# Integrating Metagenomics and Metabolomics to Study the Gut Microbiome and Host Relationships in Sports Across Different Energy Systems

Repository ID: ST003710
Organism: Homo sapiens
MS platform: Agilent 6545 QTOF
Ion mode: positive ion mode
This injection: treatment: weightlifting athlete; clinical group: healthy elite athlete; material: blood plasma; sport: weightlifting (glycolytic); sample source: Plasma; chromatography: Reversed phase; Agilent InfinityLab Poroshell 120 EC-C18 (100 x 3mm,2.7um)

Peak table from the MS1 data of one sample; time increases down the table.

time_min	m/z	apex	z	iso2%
17.53	594.495	2.3e3	-	-
17.53	893.756	2.0e3	-	-
17.53	924.482	1.9e3	-	-
17.53	656.581	1.7e3	-	-
17.55	149.058	3.8e3	-	-
17.55	765.549	3.1e3	-	-
17.55	755.572	2.4e3	-	-
17.55	824.768	2.4e3	-	-
17.57	591.430	3.0e3	-	-
17.57	398.342	2.9e3	-	-
17.57	212.237	2.1e3	-	-
17.57	795.725	1.9e3	-	-
17.58	569.479	2.3e3	-	-
17.58	752.675	2.0e3	-	-
17.60	906.493	8.3e3	-	-
17.60	798.633	5.8e3	-	-
17.60	949.470	4.0e3	-	-
17.60	765.528	3.2e3	-	-
17.60	776.581	2.5e3	-	-
17.60	721.587	2.4e3	-	-
17.60	777.564	1.8e3	-	-
17.60	885.508	1.4e3	-	-
17.62	674.506	3.2e3	-	-
17.62	720.555	2.9e3	-	-
17.62	800.526	2.7e3	-	-
17.62	794.510	1.9e3	-	-
17.62	557.455	1.9e3	-	-
17.62	823.605	1.8e3	-	-
17.63	807.632	7.7e3	-	-
17.63	347.178	5.6e3	-	-
17.63	682.636	3.3e3	-	-
17.63	972.467	3.0e3	-	-
17.63	692.566	2.6e3	-	-
17.63	792.669	2.4e3	-	-
17.63	930.493	2.3e3	-	-
17.63	729.525	1.8e3	-	-
17.63	859.605	1.7e3	-	-
17.63	700.529	1.5e3	-	-
17.65	754.572	4.1e3	-	-
17.65	864.484	2.3e3	-	-
17.65	755.603	2.2e3	-	-
17.65	848.652	2.2e3	-	-
17.65	865.488	2.1e3	-	-
17.65	850.605	1.8e3	-	-
17.67	905.482	6.2e3	-	-
17.67	821.590	2.7e3	-	-
17.67	793.052	1.5e3	-	-
17.68	920.459	3.5e3	1	-
17.68	726.556	3.4e3	-	-
17.68	824.610	2.7e3	-	-
17.68	840.588	2.1e3	-	-
17.68	831.629	1.6e3	-	-
17.70	753.566	2.6e3	-	-
17.70	755.610	2.5e3	-	-
17.70	776.612	2.4e3	-	-
17.70	876.569	1.9e3	-	-
17.70	857.585	1.8e3	-	-
17.70	633.451	1.7e3	-	-
17.71	147.066	6.9e3	-	-
17.71	221.085	4.6e3	-	-
17.71	824.650	3.1e3	1	-
17.71	297.083	3.1e3	-	-
17.71	849.551	3.0e3	-	-
17.71	557.095	3.0e3	1	-
17.71	776.571	2.7e3	-	-
17.71	799.637	2.5e3	-	-
17.71	207.032	2.1e3	-	-
17.71	866.530	1.9e3	-	-
17.71	719.537	1.6e3	-	-
17.71	857.716	1.5e3	-	-
17.73	798.602	7.9e3	-	-
17.73	223.064	4.6e3	-	-
17.73	342.019	2.9e3	-	-
17.73	681.493	2.5e3	-	-
17.73	299.062	2.5e3	-	-
17.73	790.682	2.4e3	-	-
17.73	326.966	2.2e3	-	-
17.73	873.543	1.8e3	-	-
17.73	541.121	1.4e3	-	-
17.75	819.610	8.6e3	-	-
17.75	765.560	3.4e3	-	-
17.75	763.639	2.6e3	-	-
17.75	846.542	2.6e3	-	-
17.75	840.637	2.4e3	-	-
17.75	135.044	2.2e3	-	-
17.75	748.612	2.1e3	-	-
17.75	819.660	2.0e3	-	-
17.75	717.561	2.0e3	-	-
17.75	792.704	1.8e3	-	-
17.75	909.545	1.6e3	-	-
17.76	341.018	7.2e3	-	-
17.76	417.035	5.6e3	1	-
17.76	533.454	3.2e3	-	-
17.76	850.560	2.5e3	-	-
17.76	577.516	2.1e3	-	-
17.76	863.636	1.9e3	-	-
17.78	824.557	8.6e3	1	37
17.78	764.593	3.4e3	-	-
17.78	800.613	3.3e3	-	-
17.78	69.070	2.8e3	-	-
